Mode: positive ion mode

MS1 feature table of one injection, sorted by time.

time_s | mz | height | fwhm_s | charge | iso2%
1042 | 579.552 | 6.3e1 | 7 | - | -
1042 | 661.639 | 4.4e1 | 12 | - | -
1043 | 576.541 | 8.0e1 | 12 | - | -
1043 | 646.625 | 7.6e1 | 4 | - | -
1043 | 688.658 | 6.3e1 | 8 | - | -
1043 | 708.687 | 5.7e1 | 7 | - | -
1043 | 702.675 | 5.4e1 | 10 | - | -
1043 | 651.648 | 4.6e1 | 5 | - | -
1043 | 601.533 | 4.6e1 | 25 | - | -
1043 | 413.268 | 4.3e1 | 3 | - | -
1043 | 643.585 | 4.2e1 | 21 | - | -
1043 | 655.593 | 4.2e1 | 5 | - | -
1043 | 469.918 | 3.9e1 | 4 | - | -
1043 | 653.673 | 3.1e1 | 3 | - | -
1043 | 566.890 | 2.8e1 | 4 | - | -
1043 | 619.455 | 2.6e1 | 7 | - | -
1043 | 702.851 | 2.6e1 | 4 | - | -
1043 | 542.558 | 2.0e1 | 4 | - | -
1043 | 552.545 | 7.7e1 | 32 | - | -
1043 | 609.595 | 6.0e1 | 8 | - | -
1043 | 686.652 | 5.5e1 | 10 | - | -
1043 | 657.606 | 3.7e1 | 4 | - | -
1043 | 523.492 | 3.2e1 | 4 | - | -
1043 | 433.327 | 2.4e1 | 8 | - | -
1043 | 518.462 | 2.3e1 | 8 | - | -
1043 | 521.482 | 2.3e1 | 9 | - | -
1043 | 681.706 | 2.1e1 | 9 | - | -
1044 | 610.622 | 8.9e1 | 7 | - | -
1044 | 540.541 | 7.1e1 | 31 | - | -
1044 | 614.552 | 5.3e1 | 14 | - | -
1044 | 700.652 | 4.7e1 | 4 | - | -
1044 | 675.649 | 4.2e1 | 10 | - | -
1044 | 684.631 | 4.1e1 | 8 | - | -
1044 | 496.480 | 3.9e1 | 14 | - | -
1044 | 520.484 | 3.4e1 | 5 | - | -
1044 | 539.528 | 2.9e1 | 3 | - | -
1044 | 545.477 | 2.4e1 | 4 | - | -
1044 | 644.601 | 7.7e1 | 3 | - | -
1044 | 706.684 | 7.3e1 | 7 | - | -
1044 | 554.558 | 6.3e1 | 11 | - | -
1044 | 588.533 | 5.7e1 | 4 | - | -
1044 | 352.350 | 5.1e1 | 3 | - | -
1044 | 551.530 | 4.2e1 | 9 | - | -
1044 | 508.480 | 4.0e1 | 12 | - | -
1044 | 146.981 | 3.1e1 | 18 | - | -
1044 | 768.734 | 2.2e1 | 4 | - | -
1045 | 623.436 | 5.8e1 | 12 | - | -
1045 | 577.535 | 5.7e1 | 13 | - | -
1045 | 574.530 | 5.0e1 | 4 | - | -
1045 | 716.687 | 4.7e1 | 14 | - | -
1045 | 598.520 | 3.2e1 | 3 | - | -
1045 | 487.355 | 2.8e1 | 6 | - | -
1045 | 498.493 | 2.7e1 | 9 | - | -
1045 | 506.460 | 2.8e1 | 7 | - | -
1045 | 442.302 | 2.3e1 | 7 | - | -
1046 | 666.676 | 6.9e1 | 3 | - | -
1046 | 628.570 | 5.8e1 | 16 | - | -
1046 | 625.638 | 4.8e1 | 6 | - | -
1046 | 541.544 | 3.7e1 | 11 | - | -
1046 | 618.585 | 8.7e1 | 23 | - | -
1046 | 664.667 | 7.7e1 | 5 | - | -
1046 | 1001.480 | 6.2e1 | 5 | - | -
1046 | 788.464 | 5.4e1 | 3 | - | -
1046 | 787.438 | 4.8e1 | 3 | - | -
1046 | 959.560 | 4.7e1 | 17 | - | -
1046 | 859.606 | 3.2e1 | 4 | - | -
1046 | 182.192 | 3.1e1 | 7 | - | -
1046 | 840.460 | 3.0e1 | 3 | - | -
1047 | 1221.726 | 7.4e1 | 5 | 1 | -
1047 | 602.549 | 7.2e1 | 5 | - | -
1047 | 805.459 | 7.0e1 | 2 | - | -
1047 | 765.440 | 6.7e1 | 3 | - | -
1047 | 690.663 | 6.5e1 | 6 | - | -
1047 | 694.682 | 6.1e1 | 4 | - | -
1047 | 748.435 | 5.4e1 | 3 | - | -
1047 | 689.515 | 5.3e1 | 3 | - | -
1047 | 843.526 | 3.2e1 | 4 | - | -
1047 | 966.418 | 2.0e1 | 3 | - | -
1047 | 646.616 | 8.8e1 | 6 | - | -
1047 | 524.513 | 6.2e1 | 18 | - | -
1047 | 658.624 | 5.8e1 | 3 | - | -
1047 | 539.526 | 4.1e1 | 10 | - | -
1047 | 710.683 | 3.5e1 | 4 | - | -
1047 | 697.632 | 3.1e1 | 4 | - | -
1048 | 547.493 | 3.8e1 | 11 | - | -
1048 | 413.268 | 3.4e1 | 3 | - | -
1048 | 512.519 | 3.3e1 | 4 | - | -
1048 | 643.594 | 2.9e1 | 3 | - | -
1048 | 561.503 | 3.8e1 | 5 | - | -
1048 | 701.668 | 2.9e1 | 4 | - | -
1048 | 443.330 | 2.8e1 | 3 | - | -
1048 | 570.492 | 2.6e1 | 3 | - | -
1048 | 102.091 | 2.1e1 | 19 | - | -
1049 | 568.573 | 7.3e1 | 17 | - | -
1049 | 635.618 | 6.6e1 | 9 | - | -
1049 | 708.709 | 5.4e1 | 9 | - | -
1049 | 656.602 | 5.0e1 | 15 | - | -
1049 | 637.642 | 4.6e1 | 5 | - | -
1049 | 600.539 | 4.5e1 | 16 | - | -
1049 | 598.617 | 4.2e1 | 6 | - | -
1049 | 712.647 | 3.7e1 | 4 | - | -
1049 | 961.572 | 3.4e1 | 8 | - | -
1049 | 652.653 | 8.5e1 | 5 | - | -
1049 | 626.615 | 5.5e1 | 4 | - | -
1049 | 589.538 | 4.3e1 | 4 | - | -
1049 | 586.523 | 4.2e1 | 3 | - | -
1049 | 689.663 | 3.1e1 | 6 | - | -
1049 | 544.479 | 2.8e1 | 8 | - | -
1049 | 494.468 | 2.6e1 | 5 | - | -
1049 | 511.498 | 2.2e1 | 5 | - | -
1050 | 638.648 | 8.0e1 | 10 | - | -
1050 | 616.570 | 7.0e1 | 17 | - | -
1050 | 562.524 | 6.6e1 | 9 | - | -
1050 | 609.602 | 5.5e1 | 4 | - | -
1050 | 677.663 | 4.7e1 | 10 | - | -
1050 | 693.672 | 4.3e1 | 3 | - | -
1050 | 546.495 | 3.8e1 | 7 | - | -
1050 | 558.491 | 3.6e1 | 4 | - | -
1050 | 728.690 | 3.4e1 | 8 | - | -
1050 | 215.124 | 3.2e1 | 12 | - | -
1050 | 518.458 | 2.6e1 | 6 | - | -
1050 | 519.456 | 2.2e1 | 7 | - | -
1050 | 660.632 | 8.4e1 | 38 | - | -
1050 | 658.616 | 6.3e1 | 5 | - | -
1050 | 603.551 | 5.6e1 | 11 | - | -
1050 | 663.664 | 5.3e1 | 5 | - | -
1050 | 575.519 | 5.0e1 | 10 | - | -
1050 | 614.566 | 5.0e1 | 3 | - | -
1050 | 553.535 | 4.9e1 | 9 | - | -
1050 | 615.542 | 3.9e1 | 4 | - | -
1050 | 655.596 | 3.9e1 | 4 | - | -
1050 | 527.529 | 3.1e1 | 4 | - | -
1050 | 506.474 | 2.6e1 | 6 | - | -
1050 | 525.503 | 2.4e1 | 3 | - | -
1050 | 886.636 | 2.3e1 | 4 | - | -
1050 | 870.778 | 2.0e1 | 5 | - | -
1051 | 680.650 | 6.6e1 | 6 | - | -
1051 | 536.512 | 6.1e1 | 6 | - | -
1051 | 643.582 | 5.3e1 | 7 | - | -
1051 | 700.657 | 4.9e1 | 9 | - | -
1051 | 675.656 | 4.0e1 | 4 | - | -
1051 | 587.517 | 3.6e1 | 7 | - | -
1051 | 498.893 | 3.2e1 | 4 | - | -
1051 | 597.500 | 2.2e1 | 5 | - | -
1051 | 644.600 | 6.9e1 | 18 | - | -
1051 | 588.542 | 5.7e1 | 14 | - | -
1051 | 617.574 | 5.4e1 | 11 | - | -
1051 | 659.612 | 4.7e1 | 11 | - | -
1051 | 675.640 | 4.3e1 | 5 | - | -
1051 | 744.725 | 3.6e1 | 5 | - | -
1051 | 724.678 | 3.0e1 | 7 | - | -
1052 | 582.588 | 7.9e1 | 17 | 1 | -
1052 | 607.588 | 7.1e1 | 16 | - | -
1052 | 676.655 | 6.8e1 | 7 | - | -
1052 | 576.542 | 6.7e1 | 13 | - | -
1052 | 579.558 | 6.1e1 | 11 | - | -
1052 | 562.533 | 6.0e1 | 5 | - | -
1052 | 574.526 | 5.0e1 | 8 | - | -
1052 | 560.505 | 4.6e1 | 18 | - | -
1052 | 613.542 | 3.8e1 | 7 | - | -
1052 | 556.578 | 3.5e1 | 5 | - | -
1052 | 650.647 | 9.1e1 | 15 | 1 | -
1052 | 596.601 | 8.9e1 | 18 | - | -
1052 | 610.613 | 8.1e1 | 6 | - | -
1052 | 694.665 | 5.7e1 | 5 | - | -
1052 | 593.568 | 5.6e1 | 5 | - | -
1052 | 273.166 | 5.3e1 | 12 | - | -
1052 | 642.586 | 5.0e1 | 12 | - | -
1052 | 661.631 | 4.6e1 | 4 | - | -
1052 | 569.574 | 3.9e1 | 21 | - | -
1052 | 712.666 | 3.7e1 | 5 | - | -
1052 | 641.564 | 3.0e1 | 4 | - | -
1052 | 482.473 | 2.6e1 | 5 | - | -
1053 | 623.618 | 6.4e1 | 15 | - | -
1053 | 524.511 | 5.3e1 | 16 | - | -
1053 | 553.548 | 4.7e1 | 11 | - | -
1053 | 567.559 | 4.6e1 | 17 | - | -
1053 | 572.503 | 3.8e1 | 6 | - | -
1053 | 537.519 | 3.5e1 | 4 | - | -
1053 | 597.616 | 3.3e1 | 5 | - | -
1053 | 687.644 | 3.1e1 | 5 | - | -
1053 | 532.476 | 3.1e1 | 6 | - | -
1053 | 182.189 | 2.9e1 | 7 | - | -
1053 | 550.524 | 7.3e1 | 13 | - | -
1053 | 704.693 | 5.4e1 | 4 | - | -
1053 | 601.532 | 5.1e1 | 12 | - | -
1053 | 129.987 | 4.9e1 | 21 | - | -
1053 | 549.511 | 4.7e1 | 13 | - | -
1053 | 612.638 | 3.6e1 | 8 | - | -
1053 | 401.940 | 2.8e1 | 6 | - | -
1054 | 602.556 | 6.6e1 | 17 | - | -
1054 | 605.572 | 6.1e1 | 9 | - | -
1054 | 702.673 | 5.9e1 | 6 | - | -
1054 | 526.528 | 5.2e1 | 28 | - | -
1054 | 696.655 | 5.1e1 | 13 | - | -
1054 | 628.563 | 4.8e1 | 9 | - | -
1054 | 625.639 | 3.7e1 | 3 | - | -
1054 | 669.586 | 2.8e1 | 5 | - | -
1054 | 609.609 | 5.5e1 | 3 | - | -
1054 | 730.696 | 4.6e1 | 3 | - | -
